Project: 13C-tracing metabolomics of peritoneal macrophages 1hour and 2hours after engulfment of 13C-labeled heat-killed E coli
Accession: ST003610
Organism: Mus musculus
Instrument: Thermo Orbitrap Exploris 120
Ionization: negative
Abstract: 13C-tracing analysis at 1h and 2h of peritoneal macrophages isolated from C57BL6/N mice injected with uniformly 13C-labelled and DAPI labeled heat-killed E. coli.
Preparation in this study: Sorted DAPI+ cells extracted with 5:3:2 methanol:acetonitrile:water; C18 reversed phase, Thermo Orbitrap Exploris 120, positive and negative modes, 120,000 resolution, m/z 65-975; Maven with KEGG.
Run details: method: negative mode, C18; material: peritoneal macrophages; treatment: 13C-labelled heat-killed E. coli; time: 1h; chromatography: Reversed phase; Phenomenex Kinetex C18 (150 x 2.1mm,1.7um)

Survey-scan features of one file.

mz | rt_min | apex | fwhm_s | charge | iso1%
369.983 | 0.60 | 2.5e5 | 2 | - | -
68.996 | 0.60 | 2.2e5 | 3 | - | -
236.866 | 0.60 | 7.4e5 | 1 | - | -
189.040 | 0.60 | 6.0e5 | 1 | - | -
236.931 | 0.60 | 2.2e5 | 1 | - | -
189.005 | 0.60 | 1.5e5 | 2 | - | -
183.963 | 0.60 | 6.9e5 | 1 | - | -
258.913 | 0.60 | 6.7e5 | 1 | - | -
104.035 | 0.60 | 6.7e5 | 2 | - | -
326.919 | 0.60 | 6.4e5 | 1 | - | -
167.021 | 0.60 | 5.7e5 | 1 | - | -
316.890 | 0.60 | 5.6e5 | 1 | - | -
244.898 | 0.60 | 5.6e5 | 1 | - | -
314.893 | 0.60 | 5.2e5 | 1 | - | -
157.012 | 0.60 | 5.1e5 | 1 | - | -
302.874 | 0.60 | 4.4e5 | 1 | - | -
74.025 | 0.60 | 4.0e5 | 2 | - | -
398.893 | 0.60 | 3.3e5 | 1 | - | -
75.009 | 0.60 | 3.0e5 | 4 | - | -
244.916 | 0.60 | 2.9e5 | 1 | - | -
335.034 | 0.60 | 2.7e5 | 1 | - | -
312.903 | 0.60 | 2.7e5 | 1 | - | -
98.025 | 0.60 | 1.7e5 | 4 | - | -
370.017 | 0.61 | 7.4e5 | 1 | - | -
170.043 | 0.61 | 7.1e5 | 1 | - | -
406.925 | 0.61 | 6.7e5 | 2 | - | -
452.020 | 0.61 | 6.2e5 | 1 | - | -
88.040 | 0.61 | 6.0e5 | 2 | - | -
488.928 | 0.61 | 6.0e5 | 1 | - | -
200.054 | 0.61 | 5.7e5 | 1 | - | -
256.934 | 0.61 | 5.6e5 | 1 | - | -
356.001 | 0.61 | 5.6e5 | 1 | - | -
213.049 | 0.61 | 5.2e5 | 1 | - | -
422.937 | 0.61 | 5.1e5 | 1 | - | -
156.028 | 0.61 | 5.0e5 | 1 | - | -
227.065 | 0.61 | 4.9e5 | 1 | - | -
246.960 | 0.61 | 4.9e5 | 3 | - | -
438.004 | 0.61 | 4.8e5 | 1 | - | -
118.051 | 0.61 | 4.7e5 | 1 | - | -
242.919 | 0.61 | 4.4e5 | 1 | - | -
490.925 | 0.61 | 4.4e5 | 2 | - | -
336.948 | 0.61 | 4.4e5 | 2 | - | -
340.916 | 0.61 | 4.1e5 | 1 | - | -
408.922 | 0.61 | 4.1e5 | 1 | - | -
254.926 | 0.61 | 4.0e5 | 3 | - | -
184.960 | 0.61 | 3.9e5 | 3 | - | -
258.931 | 0.61 | 3.6e5 | 1 | - | -
422.920 | 0.61 | 3.5e5 | 1 | - | -
427.975 | 0.61 | 3.5e5 | 1 | - | -
326.901 | 0.61 | 3.1e5 | 1 | - | -
534.023 | 0.61 | 3.0e5 | 2 | - | -
310.906 | 0.61 | 3.0e5 | 1 | - | -
408.904 | 0.61 | 2.8e5 | 1 | - | -
418.950 | 0.61 | 2.8e5 | 2 | - | -
418.933 | 0.61 | 2.7e5 | 3 | - | -
273.998 | 0.61 | 2.7e5 | 1 | - | -
200.955 | 0.61 | 2.6e5 | 3 | - | -
210.008 | 0.61 | 2.5e5 | 7 | - | -
320.034 | 0.61 | 2.4e5 | 2 | - | -
345.972 | 0.61 | 2.4e5 | 1 | - | -
734.937 | 0.61 | 2.3e5 | 2 | - | -
602.011 | 0.61 | 2.2e5 | 1 | - | -
668.946 | 0.61 | 1.8e5 | 2 | - | -
474.912 | 0.61 | 1.8e5 | 2 | - | -
341.985 | 0.61 | 1.5e5 | 2 | - | -
586.926 | 0.61 | 1.5e5 | 3 | - | -
186.957 | 0.61 | 1.4e5 | 3 | - | -
186.939 | 0.61 | 1.4e5 | 3 | - | -
572.910 | 0.61 | 1.4e5 | 1 | - | -
232.944 | 0.61 | 1.1e5 | 1 | - | -
252.947 | 0.61 | 6.6e5 | 2 | - | -
498.957 | 0.61 | 6.6e5 | 3 | - | -
580.960 | 0.61 | 6.1e5 | 2 | - | -
502.944 | 0.61 | 5.8e5 | 1 | - | -
584.947 | 0.61 | 4.1e5 | 2 | - | -
570.931 | 0.61 | 3.7e5 | 2 | - | -
359.998 | 0.61 | 3.4e5 | 6 | - | -
500.954 | 0.61 | 3.4e5 | 2 | - | -
572.928 | 0.61 | 3.1e5 | 1 | - | -
200.973 | 0.61 | 3.0e5 | 2 | - | -
520.007 | 0.61 | 2.9e5 | 1 | - | -
666.950 | 0.61 | 2.8e5 | 2 | - | -
320.935 | 0.61 | 2.8e5 | 1 | - | -
652.934 | 0.61 | 2.8e5 | 2 | - | -
556.915 | 0.61 | 2.5e5 | 2 | - | -
336.930 | 0.61 | 2.4e5 | 2 | - | -
616.026 | 0.61 | 2.1e5 | 1 | - | -
484.941 | 0.61 | 2.1e5 | 2 | - | -
744.966 | 0.61 | 2.0e5 | 3 | - | -
654.930 | 0.61 | 2.0e5 | 1 | - | -
865.029 | 0.61 | 1.9e5 | 3 | - | -
518.917 | 0.61 | 1.7e5 | 2 | - | -
638.919 | 0.61 | 1.6e5 | 3 | - | -
676.895 | 0.61 | 1.6e5 | 4 | - | -
66.010 | 0.61 | 1.6e5 | 6 | - | -
168.028 | 0.61 | 1.5e5 | 1 | - | -
476.909 | 0.61 | 1.2e5 | 1 | - | -
504.902 | 0.61 | 1.2e5 | 3 | - | -
322.968 | 0.61 | 1.2e5 | 3 | - | -
236.015 | 0.61 | 1.1e5 | 3 | - | -
215.033 | 0.62 | 6.3e5 | 2 | - | -
432.948 | 0.62 | 4.9e5 | 3 | - | -
319.095 | 0.62 | 2.7e5 | 1 | - | -
586.944 | 0.62 | 2.3e5 | 2 | - | -
504.923 | 0.62 | 2.0e5 | 2 | - | -
217.030 | 0.62 | 1.9e5 | 2 | - | -
714.956 | 0.62 | 1.9e5 | 3 | - | -
366.919 | 0.62 | 1.5e5 | 4 | - | -
448.940 | 0.62 | 1.5e5 | 2 | - | -
586.905 | 0.62 | 1.4e5 | 2 | - | -
284.916 | 0.62 | 1.2e5 | 3 | - | -
422.899 | 0.62 | 1.1e5 | 2 | - | -
202.016 | 0.62 | 7.5e5 | 1 | - | -
690.994 | 0.62 | 7.4e5 | 2 | 1 | 19
446.964 | 0.62 | 7.1e5 | 3 | - | -
542.962 | 0.62 | 6.8e5 | 2 | - | -
179.056 | 0.62 | 6.4e5 | 2 | - | -
350.945 | 0.62 | 6.1e5 | 3 | - | -
120.012 | 0.62 | 6.1e5 | 1 | 1 | 17
212.065 | 0.62 | 4.8e5 | 1 | - | -
188.000 | 0.62 | 4.6e5 | 1 | - | -
528.967 | 0.62 | 4.1e5 | 3 | - | -
596.955 | 0.62 | 2.7e5 | 2 | - | -
772.997 | 0.62 | 2.7e5 | 2 | - | -
380.953 | 0.62 | 2.5e5 | 3 | - | -
706.968 | 0.62 | 2.4e5 | 3 | - | -
544.959 | 0.62 | 2.4e5 | 2 | - | -
428.059 | 0.62 | 2.2e5 | 2 | - | -
177.971 | 0.62 | 2.1e5 | 1 | - | -
306.001 | 0.62 | 2.1e5 | 1 | - | -
840.985 | 0.62 | 2.1e5 | 2 | - | -
296.953 | 0.62 | 2.0e5 | 2 | - | -
388.004 | 0.62 | 2.0e5 | 1 | - | -
432.927 | 0.62 | 1.9e5 | 2 | - | -
373.988 | 0.62 | 1.9e5 | 1 | - | -
530.943 | 0.62 | 1.8e5 | 3 | - | -
582.957 | 0.62 | 1.6e5 | 2 | - | -
648.948 | 0.62 | 1.6e5 | 3 | - | -
788.971 | 0.62 | 1.4e5 | 1 | - | -
854.999 | 0.62 | 1.4e5 | 2 | - | -
436.914 | 0.62 | 1.4e5 | 3 | - | -
668.908 | 0.62 | 1.2e5 | 1 | - | -
690.910 | 0.62 | 1.0e5 | 2 | - | -
676.978 | 0.63 | 6.4e5 | 3 | 1 | 20
716.997 | 0.63 | 5.7e5 | 2 | - | -
624.965 | 0.63 | 4.9e5 | 2 | - | -
154.062 | 0.63 | 4.8e5 | 2 | - | -
378.956 | 0.63 | 4.7e5 | 3 | - | -
460.959 | 0.63 | 4.7e5 | 3 | - | -
662.963 | 0.63 | 4.6e5 | 2 | - | -
783.026 | 0.63 | 4.5e5 | 3 | 1 | 26
528.947 | 0.63 | 4.4e5 | 3 | - | -
731.013 | 0.63 | 4.3e5 | 2 | - | -
610.950 | 0.63 | 3.8e5 | 2 | - | -
446.943 | 0.63 | 3.8e5 | 2 | - | -
797.042 | 0.63 | 3.6e5 | 3 | - | -
514.951 | 0.63 | 3.5e5 | 2 | - | -
758.981 | 0.63 | 3.3e5 | 3 | - | -
364.940 | 0.63 | 3.3e5 | 3 | - | -
198.050 | 0.63 | 3.0e5 | 1 | - | -
129.006 | 0.63 | 2.6e5 | 7 | - | -
596.934 | 0.63 | 2.6e5 | 1 | - | -
130.062 | 0.63 | 2.5e5 | 1 | - | -
610.970 | 0.63 | 2.4e5 | 3 | - | -
462.956 | 0.63 | 2.2e5 | 3 | - | -
298.932 | 0.63 | 2.0e5 | 4 | - | -
626.962 | 0.63 | 1.9e5 | 2 | - | -
514.931 | 0.63 | 1.9e5 | 3 | - | -
864.946 | 0.63 | 1.9e5 | 2 | - | -
813.015 | 0.63 | 1.7e5 | 2 | - | -
782.943 | 0.63 | 1.7e5 | 3 | - | -
879.044 | 0.63 | 1.7e5 | 2 | - | -
692.973 | 0.63 | 1.6e5 | 2 | - | -
748.952 | 0.63 | 1.4e5 | 2 | - | -
68.780 | 0.63 | 1.3e5 | 2 | - | -
582.980 | 0.63 | 1.2e5 | 5 | - | -
70.338 | 0.63 | 1.2e5 | 2 | - | -
544.941 | 0.63 | 1.2e5 | 2 | - | -
448.922 | 0.63 | 1.2e5 | 5 | - | -
826.969 | 0.63 | 1.1e5 | 2 | - | -
347.011 | 0.63 | 1.0e5 | 1 | - | -
127.997 | 0.63 | 9.1e4 | 2 | - | -
161.046 | 0.63 | 9.0e4 | 2 | - | -
538.975 | 0.63 | 5.9e5 | 2 | - | -
114.056 | 0.63 | 4.6e5 | 1 | - | -
196.059 | 0.63 | 3.9e5 | 1 | - | -
692.953 | 0.63 | 3.3e5 | 2 | - | -
702.981 | 0.63 | 2.9e5 | 3 | - | -
380.935 | 0.63 | 2.3e5 | 3 | - | -
182.043 | 0.63 | 2.2e5 | 1 | - | -
700.940 | 0.63 | 2.1e5 | 3 | - | -
606.963 | 0.63 | 2.1e5 | 2 | - | -
462.938 | 0.63 | 1.8e5 | 2 | - | -
799.000 | 0.63 | 1.7e5 | 2 | - | -
650.968 | 0.63 | 1.7e5 | 2 | - | -
664.983 | 0.63 | 1.4e5 | 2 | - | -
500.977 | 0.63 | 1.4e5 | 2 | - | -
678.937 | 0.63 | 1.3e5 | 3 | - | -
530.925 | 0.63 | 1.3e5 | 4 | - | -
716.914 | 0.63 | 1.3e5 | 2 | - | -
360.999 | 0.63 | 1.2e5 | 4 | - | -
170.944 | 0.63 | 1.1e5 | 2 | - | -
678.957 | 0.63 | 1.0e5 | 2 | - | -
374.969 | 0.64 | 5.0e5 | 6 | - | -
203.104 | 0.64 | 3.9e5 | 2 | - | -
612.947 | 0.64 | 1.4e5 | 2 | - | -
760.978 | 0.64 | 1.4e5 | 2 | - | -
131.083 | 0.64 | 1.3e5 | 5 | - | -
366.937 | 0.64 | 1.2e5 | 3 | - | -
83.025 | 0.65 | 2.5e5 | 4 | - | -
145.098 | 0.65 | 2.2e5 | 8 | - | -
774.955 | 0.65 | 2.0e5 | 2 | - | -
238.994 | 0.65 | 1.7e5 | 3 | - | -
173.104 | 0.65 | 1.4e5 | 3 | - | -
568.965 | 0.65 | 1.1e5 | 5 | - | -
754.995 | 0.65 | 1.1e5 | 1 | - | -
277.995 | 0.65 | 2.3e5 | 6 | - | -
280.078 | 0.65 | 3.5e5 | 1 | - | -
259.130 | 0.65 | 3.4e5 | 1 | - | -
362.081 | 0.65 | 3.1e5 | 4 | - | -
348.065 | 0.65 | 2.7e5 | 1 | - | -
430.068 | 0.65 | 2.3e5 | 2 | - | -
512.071 | 0.65 | 1.8e5 | 3 | - | -
526.087 | 0.65 | 1.7e5 | 3 | - | -
381.125 | 0.65 | 1.5e5 | 1 | - | -
187.109 | 0.66 | 7.3e5 | 1 | - | -
135.031 | 0.66 | 6.5e5 | 1 | - | -
103.040 | 0.66 | 6.4e5 | 1 | - | -
99.009 | 0.66 | 5.8e5 | 1 | - | -
231.135 | 0.66 | 5.8e5 | 1 | - | -
129.019 | 0.66 | 5.2e5 | 1 | - | -
173.009 | 0.66 | 4.9e5 | 1 | - | -
243.062 | 0.66 | 4.8e5 | 1 | - | -
244.130 | 0.66 | 4.5e5 | 1 | - | -
299.123 | 0.66 | 4.5e5 | 1 | - | -
258.146 | 0.66 | 4.2e5 | 1 | - | -
267.099 | 0.66 | 4.1e5 | 1 | - | -
285.107 | 0.66 | 3.6e5 | 1 | - | -
269.112 | 0.66 | 2.9e5 | 1 | - | -
312.050 | 0.66 | 2.7e5 | 1 | - | -
226.996 | 0.66 | 2.7e5 | 1 | - | -
203.092 | 0.66 | 2.4e5 | 1 | - | -
262.070 | 0.66 | 2.3e5 | 2 | - | -
444.084 | 0.66 | 2.3e5 | 3 | - | -
219.081 | 0.66 | 2.1e5 | 1 | - | -
394.053 | 0.66 | 1.9e5 | 1 | - | -
191.020 | 0.66 | 1.7e5 | 1 | - | -
251.104 | 0.66 | 1.6e5 | 3 | - | -
85.029 | 0.66 | 1.5e5 | 2 | - | -
129.056 | 0.66 | 1.3e5 | 5 | - | -
337.015 | 0.66 | 1.2e5 | 3 | - | -
255.012 | 0.66 | 1.0e5 | 2 | - | -
201.124 | 0.66 | 3.4e5 | 1 | - | -
326.170 | 0.66 | 2.3e5 | 1 | - | -
380.037 | 0.66 | 1.7e5 | 1 | - | -
313.138 | 0.66 | 1.5e5 | 1 | - | -
476.056 | 0.66 | 1.2e5 | 2 | - | -
142.999 | 0.66 | 1.1e5 | 2 | - | -
258.182 | 0.67 | 3.3e5 | 1 | - | -
239.077 | 0.67 | 1.6e5 | 3 | - | -
536.934 | 0.67 | 1.5e5 | 5 | - | -
582.939 | 0.67 | 9.9e4 | 3 | - | -
294.094 | 0.67 | 3.3e5 | 3 | - | -
376.097 | 0.67 | 2.9e5 | 2 | - | -
292.966 | 0.67 | 2.2e5 | 6 | - | -
205.035 | 0.67 | 1.7e5 | 6 | - | -
540.102 | 0.67 | 1.1e5 | 2 | - | -
306.956 | 0.67 | 1.1e5 | 4 | - | -
295.089 | 0.67 | 1.0e5 | 5 | - | -
199.078 | 0.67 | 9.9e4 | 4 | - | -
509.989 | 0.67 | 9.6e4 | 4 | - | -
770.968 | 0.67 | 8.5e4 | 4 | - | -
68.780 | 0.67 | 8.4e4 | 2 | - | -
672.992 | 0.68 | 3.6e5 | 3 | - | -
389.988 | 0.68 | 1.7e5 | 2 | - | -
458.100 | 0.68 | 1.6e5 | 3 | - | -
650.013 | 0.68 | 1.0e5 | 2 | - | -
754.973 | 0.68 | 9.9e4 | 3 | - | -
390.983 | 0.68 | 8.5e4 | 3 | - | -
852.971 | 0.68 | 8.5e4 | 2 | - | -
147.019 | 0.68 | 8.1e4 | 6 | - | -
621.024 | 0.68 | 8.1e4 | 2 | - | -
454.930 | 0.68 | 6.9e4 | 3 | - | -
574.994 | 0.68 | 3.8e5 | 3 | - | -
524.996 | 0.68 | 1.7e5 | 4 | - | -
360.953 | 0.68 | 1.5e5 | 4 | - | -
688.965 | 0.68 | 1.5e5 | 3 | - | -
672.971 | 0.68 | 1.5e5 | 4 | - | -
278.987 | 0.68 | 1.1e5 | 6 | - | -
496.964 | 0.68 | 1.1e5 | 3 | - | -
888.990 | 0.68 | 8.4e4 | 2 | - | -
306.981 | 0.69 | 6.6e5 | 6 | - | -
560.978 | 0.69 | 5.7e5 | 4 | 1 | 13
456.972 | 0.69 | 5.1e5 | 3 | 1 | 16
620.978 | 0.69 | 4.6e5 | 2 | - | -
134.047 | 0.69 | 3.7e5 | 4 | - | -
769.010 | 0.69 | 3.3e5 | 2 | - | -
724.984 | 0.69 | 3.1e5 | 3 | 1 | 25
330.964 | 0.69 | 2.1e5 | 5 | - | -
577.009 | 0.69 | 1.7e5 | 3 | - | -
851.013 | 0.69 | 1.7e5 | 4 | - | -
754.994 | 0.69 | 1.7e5 | 2 | - | -
806.987 | 0.69 | 1.6e5 | 4 | - | -
590.968 | 0.69 | 1.5e5 | 3 | - | -
576.973 | 0.69 | 1.5e5 | 3 | - | -
510.980 | 0.69 | 1.4e5 | 6 | - | -
377.092 | 0.69 | 1.3e5 | 3 | - | -
404.958 | 0.69 | 1.1e5 | 2 | - | -
635.997 | 0.69 | 1.0e5 | 2 | - | -
391.108 | 0.69 | 9.0e4 | 2 | - | -
332.004 | 0.69 | 8.5e4 | 4 | - | -
309.105 | 0.69 | 8.4e4 | 5 | - | -
131.091 | 0.69 | 8.2e4 | 3 | - | -
874.975 | 0.69 | 8.1e4 | 2 | - | -
698.948 | 0.69 | 7.0e4 | 2 | - | -
508.985 | 0.69 | 7.5e5 | 6 | - | -
262.976 | 0.69 | 6.4e5 | 7 | - | -
78.919 | 0.69 | 4.4e5 | 2 | - | -
495.006 | 0.69 | 4.3e5 | 4 | 1 | 22
656.997 | 0.69 | 3.4e5 | 3 | - | -
739.000 | 0.69 | 1.8e5 | 3 | - | -
442.993 | 0.69 | 1.8e5 | 4 | - | -
792.972 | 0.69 | 1.8e5 | 3 | - | -
630.924 | 0.69 | 1.6e5 | 2 | - | -
658.975 | 0.69 | 1.6e5 | 3 | - | -
508.965 | 0.69 | 1.4e5 | 4 | - | -
636.952 | 0.69 | 1.3e5 | 3 | - | -
121.030 | 0.69 | 1.1e5 | 7 | - | -
562.994 | 0.69 | 1.1e5 | 3 | - | -
821.003 | 0.69 | 1.0e5 | 2 | - | -
224.978 | 0.69 | 9.7e4 | 4 | - | -
317.977 | 0.69 | 8.8e4 | 7 | - | -
316.979 | 0.69 | 8.4e4 | 6 | - | -
592.947 | 0.69 | 7.2e4 | 2 | - | -
600.934 | 0.69 | 7.1e4 | 4 | - | -
139.038 | 0.69 | 7.1e4 | 4 | - | -
263.013 | 0.69 | 7.5e5 | 5 | - | -
413.003 | 0.69 | 7.5e5 | 4 | 1 | 16
590.989 | 0.69 | 5.0e5 | 6 | 1 | 19
248.997 | 0.69 | 4.9e5 | 5 | - | -
642.981 | 0.69 | 4.3e5 | 3 | - | -
410.987 | 0.69 | 4.2e5 | 4 | - | -
509.022 | 0.69 | 3.9e5 | 4 | - | -
492.991 | 0.69 | 3.5e5 | 4 | - | -
628.966 | 0.69 | 3.0e5 | 4 | 1 | 26
428.977 | 0.69 | 2.4e5 | 4 | - | -
480.991 | 0.69 | 2.4e5 | 4 | - | -
710.968 | 0.69 | 2.4e5 | 3 | - | -
658.956 | 0.69 | 2.3e5 | 3 | - | -
412.967 | 0.69 | 2.2e5 | 3 | - | -
614.950 | 0.69 | 2.1e5 | 4 | - | -
524.959 | 0.69 | 2.1e5 | 6 | - | -
494.970 | 0.69 | 2.1e5 | 6 | - | -
181.072 | 0.69 | 2.1e5 | 4 | - | -
740.958 | 0.69 | 1.9e5 | 2 | - | -
784.984 | 0.69 | 1.4e5 | 3 | - | -
591.025 | 0.69 | 1.4e5 | 3 | - | -
600.971 | 0.69 | 1.3e5 | 4 | - | -
778.955 | 0.69 | 1.2e5 | 2 | - | -
128.960 | 0.69 | 1.2e5 | 5 | - | -
426.962 | 0.69 | 1.1e5 | 4 | - | -
418.974 | 0.69 | 9.9e4 | 2 | - | -
402.037 | 0.69 | 7.5e4 | 2 | - | -
135.045 | 0.69 | 7.4e4 | 2 | - | -
718.955 | 0.69 | 7.2e4 | 1 | - | -
131.944 | 0.69 | 7.1e4 | 5 | - | -
794.930 | 0.69 | 7.1e4 | 3 | - | -
221.121 | 0.69 | 6.9e4 | 6 | - | -
316.984 | 0.70 | 4.1e5 | 5 | - | -
546.962 | 0.70 | 3.3e5 | 4 | - | -
576.952 | 0.70 | 2.0e5 | 4 | - | -
494.949 | 0.70 | 2.0e5 | 4 | - | -
644.939 | 0.70 | 1.9e5 | 2 | - | -
726.942 | 0.70 | 1.9e5 | 3 | - | -
442.956 | 0.70 | 1.7e5 | 6 | - | -
562.936 | 0.70 | 1.5e5 | 3 | - | -
696.953 | 0.70 | 1.5e5 | 2 | - | -
466.975 | 0.70 | 1.3e5 | 4 | - | -
414.961 | 0.70 | 1.3e5 | 4 | - | -
384.972 | 0.70 | 1.2e5 | 3 | - | -
412.946 | 0.70 | 1.1e5 | 4 | - | -
860.959 | 0.70 | 1.0e5 | 2 | - | -
668.957 | 0.70 | 9.9e4 | 3 | - | -
808.945 | 0.70 | 9.4e4 | 2 | - | -
674.950 | 0.70 | 8.7e4 | 2 | - | -
548.978 | 0.70 | 7.0e4 | 2 | - | -
548.921 | 0.70 | 6.7e4 | 3 | - | -
562.958 | 0.70 | 6.6e4 | 2 | - | -
100.934 | 0.70 | 5.7e5 | 4 | - | -
478.975 | 0.70 | 4.2e5 | 4 | - | -
142.975 | 0.70 | 3.5e5 | 8 | - | -
346.974 | 0.70 | 2.5e5 | 4 | - | -
464.959 | 0.70 | 2.4e5 | 5 | - | -
360.990 | 0.70 | 2.0e5 | 4 | - | -
480.933 | 0.70 | 1.1e5 | 4 | - | -
248.960 | 0.70 | 1.1e5 | 5 | - | -
614.987 | 0.70 | 7.6e4 | 3 | - | -
398.988 | 0.71 | 3.6e5 | 4 | - | -
532.947 | 0.71 | 2.0e5 | 3 | - | -
180.973 | 0.71 | 1.7e5 | 3 | - | -
